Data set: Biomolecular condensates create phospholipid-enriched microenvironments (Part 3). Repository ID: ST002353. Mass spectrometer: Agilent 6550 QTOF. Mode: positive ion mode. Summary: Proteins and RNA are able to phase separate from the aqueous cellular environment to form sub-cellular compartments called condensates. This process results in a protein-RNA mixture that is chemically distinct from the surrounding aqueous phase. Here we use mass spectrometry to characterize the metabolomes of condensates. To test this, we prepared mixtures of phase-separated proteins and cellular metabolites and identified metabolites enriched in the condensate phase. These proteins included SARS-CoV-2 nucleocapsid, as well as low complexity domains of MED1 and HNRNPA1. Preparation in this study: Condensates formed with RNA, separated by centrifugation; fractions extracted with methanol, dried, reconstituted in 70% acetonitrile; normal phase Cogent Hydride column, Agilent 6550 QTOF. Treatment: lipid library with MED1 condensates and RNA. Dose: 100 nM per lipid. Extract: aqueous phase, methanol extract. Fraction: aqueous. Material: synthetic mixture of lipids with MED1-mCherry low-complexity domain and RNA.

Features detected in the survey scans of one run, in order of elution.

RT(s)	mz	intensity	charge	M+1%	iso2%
1567	327.202	3.3e4	-	-	-
1567	323.180	2.7e4	-	-	-
1567	197.076	2.1e4	-	-	-
1567	171.096	1.6e4	-	-	-
1567	279.224	1.3e4	-	-	-
1567	281.169	1.3e4	-	-	-
1567	167.101	1.2e4	-	-	-
1567	280.191	8.8e3	-	-	-
1567	273.178	8.1e3	-	-	-
1568	155.065	3.3e4	-	-	-
1568	219.168	3.2e4	-	-	-
1568	175.106	1.8e4	-	-	-
1568	211.127	1.4e4	-	-	-
1568	229.174	1.1e4	-	-	-
1568	215.158	1.0e4	-	-	-
1568	243.167	8.8e3	-	-	-
1568	231.168	8.4e3	-	-	-
1568	266.251	7.9e3	-	-	-
1569	227.130	1.3e4	-	-	-
1569	280.197	8.2e3	-	-	-
1570	291.261	2.5e4	-	-	-
1570	213.107	1.6e4	-	-	-
1570	270.170	1.3e4	-	-	-
1570	261.179	1.1e4	-	-	-
1570	271.199	1.1e4	-	-	-
1570	281.244	1.0e4	-	-	-
1570	159.097	9.0e3	-	-	-
1571	220.137	2.6e4	-	-	-
1571	203.135	2.4e4	-	-	-
1571	287.231	1.6e4	-	-	-
1571	132.061	1.6e4	-	-	-
1571	179.138	1.1e4	-	-	-
1571	270.137	9.7e3	-	-	-
1571	233.150	9.6e3	-	-	-
1572	268.229	1.2e4	-	-	-
1572	267.232	1.1e4	-	-	-
1572	239.233	9.6e3	-	-	-
1572	210.157	8.3e3	-	-	-
1573	315.154	2.1e4	-	-	-
1573	259.198	1.9e4	-	-	-
1573	339.227	1.3e4	-	-	-
1573	264.244	1.2e4	-	-	-
1573	278.264	9.7e3	-	-	-
1573	292.275	8.4e3	-	-	-
1574	141.086	3.5e4	-	-	-
1574	316.078	3.3e4	-	-	-
1574	195.097	3.1e4	-	-	-
1574	323.129	3.0e4	-	-	-
1574	239.121	2.5e4	-	-	-
1574	181.044	2.5e4	-	-	-
1574	191.101	2.1e4	-	-	-
1574	207.169	1.9e4	-	-	-
1574	123.039	1.8e4	-	-	-
1574	219.098	1.8e4	-	-	-
1574	261.236	1.6e4	-	-	-
1574	233.184	1.5e4	-	-	-
1574	247.200	1.5e4	-	-	-
1574	236.092	1.5e4	-	-	-
1574	265.209	1.4e4	-	-	-
1574	253.172	1.4e4	-	-	-
1574	201.107	1.4e4	-	-	-
1574	201.082	1.3e4	-	-	-
1574	227.123	1.3e4	-	-	-
1574	228.227	1.1e4	-	-	-
1575	261.186	1.1e4	-	-	-
1575	143.107	1.1e4	-	-	-
1575	274.204	8.8e3	-	-	-
1576	265.247	3.5e4	-	-	-
1576	328.207	3.2e4	-	-	-
1576	261.103	3.1e4	-	-	-
1576	285.165	3.0e4	-	-	-
1576	137.055	2.9e4	-	-	-
1576	313.188	2.9e4	-	-	-
1576	342.222	2.7e4	-	-	-
1576	341.192	2.3e4	-	-	-
1576	183.096	2.3e4	-	-	-
1576	205.154	2.3e4	-	-	-
1576	255.153	2.2e4	-	-	-
1576	127.071	1.9e4	-	-	-
1576	153.086	1.9e4	-	-	-
1576	179.065	1.7e4	-	-	-
1576	181.117	1.5e4	-	-	-
1576	247.221	1.5e4	-	-	-
1576	245.184	1.5e4	-	-	-
1576	283.259	1.4e4	-	-	-
1576	229.082	1.3e4	-	-	-
1576	261.216	1.3e4	-	-	-
1576	254.142	1.3e4	-	-	-
1576	256.185	1.3e4	-	-	-
1576	163.106	1.2e4	-	-	-
1576	173.083	1.2e4	-	-	-
1576	269.202	1.0e4	-	-	-
1576	199.091	1.0e4	-	-	-
1576	121.058	1.0e4	-	-	-
1576	217.153	1.0e4	-	-	-
1576	247.163	9.9e3	-	-	-
1576	239.227	9.7e3	-	-	-
1577	189.083	2.1e4	-	-	-
1577	95.081	2.0e4	-	-	-
1577	306.125	2.0e4	-	-	-
1577	310.120	1.7e4	-	-	-
1577	358.218	1.4e4	-	-	-
1577	240.161	1.4e4	-	-	-
1577	247.088	1.2e4	-	-	-
1577	232.149	1.1e4	-	-	-
1577	264.237	1.1e4	-	-	-
1577	190.102	9.2e3	-	-	-
1577	344.204	8.9e3	-	-	-
1578	223.126	1.6e4	-	-	-
1578	232.156	1.3e4	-	-	-
1578	275.237	1.3e4	-	-	-
1578	211.170	1.2e4	-	-	-
1578	250.114	1.1e4	-	-	-
1578	191.144	1.0e4	-	-	-
1578	297.220	9.5e3	-	-	-
1578	250.189	9.3e3	-	-	-
1578	270.144	9.3e3	-	-	-
1578	207.102	8.4e3	-	-	-
1578	185.119	8.1e3	-	-	-
1579	261.243	1.9e4	-	-	-
1579	211.205	1.1e4	-	-	-
1579	121.052	9.5e3	-	-	-
1580	177.084	3.7e4	-	-	-
1580	174.071	3.4e4	-	-	-
1580	224.123	3.2e4	-	-	-
1580	205.081	2.3e4	-	-	-
1580	214.085	1.8e4	-	-	-
1580	279.263	1.8e4	-	-	-
1580	282.239	1.4e4	-	-	-
1580	253.210	1.4e4	-	-	-
1580	275.159	1.3e4	-	-	-
1580	275.231	1.2e4	-	-	-
1580	109.060	1.2e4	-	-	-
1580	217.116	1.1e4	-	-	-
1580	99.040	1.0e4	-	-	-
1580	313.141	1.0e4	-	-	-
1580	449.285	9.4e3	-	-	-
1581	291.230	1.4e4	-	-	-
1581	233.155	1.0e4	-	-	-
1583	228.233	1.2e4	-	-	-
1583	247.169	1.0e4	-	-	-
1583	324.217	9.3e3	-	-	-
1584	279.230	1.2e4	-	-	-
1584	111.081	1.2e4	-	-	-
1584	229.180	1.1e4	-	-	-
1584	181.087	9.8e3	-	-	-
1584	183.139	9.0e3	-	-	-
1585	265.215	1.5e4	-	-	-
1585	269.209	1.1e4	-	-	-
1585	190.108	1.1e4	-	-	-
1585	231.174	8.9e3	-	-	-
1587	275.238	1.4e4	-	-	-
1587	275.256	1.2e4	-	-	-
1587	205.121	1.0e4	-	-	-
1587	243.169	9.4e3	-	-	-
1587	241.180	9.2e3	-	-	-
1587	280.197	8.4e3	-	-	-
1590	219.104	2.0e4	-	-	-
1590	327.079	1.0e4	-	-	-
1591	133.051	1.0e4	-	-	-
1591	170.090	9.8e3	-	-	-
1591	344.211	8.2e3	-	-	-
1593	191.144	9.4e3	-	-	-
1595	275.166	1.3e4	-	-	-
1595	253.247	1.1e4	-	-	-
1595	239.233	9.0e3	-	-	-
1596	215.164	9.8e3	-	-	-
1599	239.128	2.7e4	-	-	-
1600	249.147	1.3e4	-	-	-
1600	281.250	1.2e4	-	-	-
1600	199.097	1.1e4	-	-	-
1600	177.057	1.1e4	-	-	-
1600	313.147	1.1e4	-	-	-
1601	241.146	1.1e4	-	-	-
1601	274.203	9.5e3	-	-	-
1603	270.144	1.0e4	-	-	-
1605	259.198	1.8e4	-	-	-
1605	283.265	1.4e4	-	-	-
1605	109.065	1.2e4	-	-	-
1605	303.269	1.0e4	-	-	-
1605	123.081	1.4e4	-	-	-
1605	121.064	1.1e4	-	-	-
1605	278.264	9.6e3	-	-	-
1607	197.119	1.1e4	-	-	-
1608	291.230	1.4e4	-	-	-
1608	275.257	1.1e4	-	-	-
1608	386.255	1.0e4	-	-	-
1610	143.081	1.1e4	-	-	-
1610	137.097	1.0e4	-	-	-
1610	210.157	9.5e3	-	-	-
1612	275.249	1.1e4	-	-	-
1613	191.100	2.2e4	-	-	-
1613	123.039	1.6e4	-	-	-
1613	179.101	1.3e4	-	-	-
1615	219.167	3.3e4	-	-	-
1615	261.103	3.1e4	-	-	-
1615	239.121	2.6e4	-	-	-
1615	213.143	2.5e4	-	-	-
1615	347.178	2.4e4	-	-	-
1615	241.211	2.4e4	-	-	-
1615	291.260	2.4e4	-	-	-
1615	255.153	2.3e4	-	-	-
1615	420.327	2.0e4	-	-	-
1615	331.049	2.0e4	-	-	-
1615	267.188	2.0e4	-	-	-
1615	213.179	1.9e4	-	-	-
1615	171.133	1.9e4	-	-	-
1615	155.101	1.8e4	-	-	-
1615	153.085	1.7e4	-	-	-
1615	127.070	1.7e4	-	-	-
1615	233.184	1.5e4	-	-	-
1615	181.117	1.3e4	-	-	-
1615	167.101	1.3e4	-	-	-
1615	211.163	1.2e4	-	-	-
1615	233.148	1.1e4	-	-	-
1615	281.204	1.0e4	-	-	-
1615	137.090	9.4e3	-	-	-
1615	303.262	8.9e3	-	-	-
1617	107.044	3.3e4	-	-	-
1617	204.108	3.3e4	-	-	-
1617	224.123	3.2e4	-	-	-
1617	322.232	2.9e4	-	-	-
1617	220.136	2.8e4	-	-	-
1617	137.054	2.8e4	-	-	-
1617	189.082	2.7e4	-	-	-
1617	46.060	2.5e4	-	-	-
1617	282.273	2.4e4	-	-	-
1617	203.134	2.4e4	-	-	-
1617	163.069	2.3e4	-	-	-
1617	205.153	2.3e4	-	-	-
1617	255.226	2.2e4	-	-	-
1617	199.163	2.0e4	-	-	-
1617	207.168	1.7e4	-	-	-
1617	279.263	1.6e4	-	-	-
1617	213.107	1.6e4	-	-	-
1617	384.254	1.5e4	-	-	-
1617	247.220	1.4e4	-	-	-
1617	287.230	1.4e4	-	-	-
1617	291.224	1.4e4	-	-	-
1617	314.091	1.4e4	-	-	-
1617	201.106	1.4e4	-	-	-
1617	253.210	1.3e4	-	-	-
1617	227.122	1.3e4	-	-	-
1617	247.088	1.3e4	-	-	-
1617	195.168	1.2e4	-	-	-
1617	229.082	1.2e4	-	-	-
1617	102.086	1.2e4	-	-	-
1617	242.170	1.2e4	-	-	-
1617	173.082	1.2e4	-	-	-
1617	268.222	1.1e4	-	-	-
1617	249.140	1.1e4	-	-	-
1617	122.091	1.0e4	-	-	-
1617	179.137	1.0e4	-	-	-
1617	163.105	1.0e4	-	-	-
1617	207.133	1.0e4	-	-	-
1617	327.073	9.8e3	-	-	-
1617	281.243	9.7e3	-	-	-
1617	449.285	9.6e3	-	-	-
1618	249.215	3.6e4	-	-	-
1618	197.075	2.0e4	-	-	-
1618	95.080	1.9e4	-	-	-
1618	179.065	1.6e4	-	-	-
1618	201.082	1.4e4	-	-	-
1618	247.200	1.3e4	-	-	-
1618	232.150	1.1e4	-	-	-
1618	228.226	1.1e4	-	-	-
1618	267.225	1.1e4	-	-	-
1618	99.039	1.1e4	-	-	-
1618	177.050	9.7e3	-	-	-
1619	291.230	1.3e4	-	-	-
1620	264.244	1.2e4	-	-	-
1620	281.211	1.0e4	-	-	-
1620	137.097	8.8e3	-	-	-
1621	296.212	3.5e4	-	-	-
1621	265.247	3.5e4	-	-	-
1621	327.201	3.3e4	-	-	-
1621	323.129	3.2e4	-	-	-
1621	285.164	2.9e4	-	-	-
1621	227.195	2.6e4	-	-	-
1621	333.162	2.5e4	-	-	-
1621	205.080	2.4e4	-	-	-
1621	210.187	2.3e4	-	-	-
1621	195.132	1.7e4	-	-	-
1621	261.236	1.7e4	-	-	-
1621	245.183	1.4e4	-	-	-
1621	265.208	1.4e4	-	-	-
1621	123.075	1.3e4	-	-	-
1621	273.215	1.3e4	-	-	-
1621	340.209	1.3e4	-	-	-
1621	365.161	1.3e4	-	-	-
1621	217.115	1.2e4	-	-	-
1621	181.153	1.1e4	-	-	-
1621	121.045	1.0e4	-	-	-
1621	111.075	9.9e3	-	-	-
1621	339.219	9.5e3	-	-	-
1622	219.105	1.9e4	-	-	-
1622	133.051	1.0e4	-	-	-
1622	270.143	9.6e3	-	-	-
1623	177.083	3.5e4	-	-	-
1623	163.033	3.2e4	-	-	-
1623	162.094	3.2e4	-	-	-
1623	195.096	3.2e4	-	-	-
1623	155.065	3.1e4	-	-	-
1623	187.066	1.8e4	-	-	-
1623	171.096	1.7e4	-	-	-
1623	236.091	1.6e4	-	-	-
1623	193.117	1.5e4	-	-	-
1623	254.141	1.3e4	-	-	-
1623	275.231	1.2e4	-	-	-
1623	313.141	1.1e4	-	-	-
1624	249.147	1.0e4	-	-	-
1624	327.080	9.4e3	-	-	-
1624	170.090	9.4e3	-	-	-
1627	233.116	9.6e3	-	-	-
1629	143.107	9.6e3	-	-	-
1632	111.081	1.2e4	-	-	-
1632	261.186	1.0e4	-	-	-
1633	259.201	1.6e4	-	-	-
1633	199.097	1.1e4	-	-	-
1634	190.108	1.0e4	-	-	-
1634	241.146	1.0e4	-	-	-
1634	215.164	9.3e3	-	-	-
1635	278.266	1.0e4	-	-	-
1635	159.104	9.0e3	-	-	-
1639	296.211	3.4e4	-	-	-
1639	107.044	3.3e4	-	-	-
1639	335.228	3.2e4	-	-	-
1639	306.124	2.3e4	-	-	-
1639	205.153	2.3e4	-	-	-
1639	331.095	2.2e4	-	-	-
1639	347.178	2.2e4	-	-	-
1639	109.096	1.5e4	-	-	-
1641	259.198	1.8e4	-	-	-
1641	261.222	1.4e4	-	-	-
1641	223.127	1.4e4	-	-	-
1642	333.162	2.1e4	-	-	-
1642	123.039	1.7e4	-	-	-
1642	279.263	1.6e4	-	-	-
1642	175.105	1.6e4	-	-	-
1642	282.239	1.6e4	-	-	-
1642	280.158	1.5e4	-	-	-
1642	239.193	1.4e4	-	-	-
1642	123.075	1.3e4	-	-	-
1642	256.185	1.3e4	-	-	-
1642	254.141	1.2e4	-	-	-
1642	268.222	1.1e4	-	-	-
1642	261.179	1.1e4	-	-	-
1642	233.109	1.0e4	-	-	-
1643	299.156	2.3e4	-	-	-
1643	219.098	1.8e4	-	-	-
1643	245.183	1.2e4	-	-	-
1643	281.243	1.0e4	-	-	-
1644	275.237	1.3e4	-	-	-
1644	143.082	1.2e4	-	-	-
1644	339.226	1.1e4	-	-	-
1645	282.273	2.5e4	-	-	-
1645	179.065	1.7e4	-	-	-
1645	270.200	1.7e4	-	-	-
1645	259.191	1.7e4	-	-	-
1645	179.101	1.3e4	-	-	-
1645	109.059	1.2e4	-	-	-
1645	384.254	1.2e4	-	-	-
1645	143.101	1.0e4	-	-	-
1646	219.168	3.3e4	-	-	-
1646	224.123	3.1e4	-	-	-
1646	181.044	2.3e4	-	-	-
1646	344.109	1.9e4	-	-	-
1646	210.115	1.7e4	-	-	-
1646	223.119	1.6e4	-	-	-
1646	270.170	1.2e4	-	-	-
1646	211.163	1.2e4	-	-	-
1646	211.198	1.1e4	-	-	-
1646	339.218	1.0e4	-	-	-
1646	229.173	1.0e4	-	-	-
1647	181.160	1.3e4	-	-	-
1648	233.116	1.1e4	-	-	-
1648	211.206	1.0e4	-	-	-
1649	327.201	3.3e4	-	-	-
1649	283.196	2.9e4	-	-	-
1649	227.154	2.8e4	-	-	-
1649	323.179	2.4e4	-	-	-
1649	241.210	2.4e4	-	-	-
1649	267.188	2.0e4	-	-	-
1649	247.125	1.9e4	-	-	-
1649	153.085	1.9e4	-	-	-
1649	269.241	1.9e4	-	-	-
1649	199.163	1.8e4	-	-	-
1649	261.236	1.6e4	-	-	-
1649	185.148	1.4e4	-	-	-
1649	314.091	1.3e4	-	-	-
1649	261.216	1.2e4	-	-	-
1649	179.137	1.1e4	-	-	-
1649	228.227	1.1e4	-	-	-
1649	133.044	9.0e3	-	-	-
1650	190.108	1.1e4	-	-	-
1650	281.211	9.5e3	-	-	-
1650	269.209	9.3e3	-	-	-
1650	167.072	9.3e3	-	-	-
1652	265.247	3.3e4	-	-	-
1652	162.094	2.9e4	-	-	-
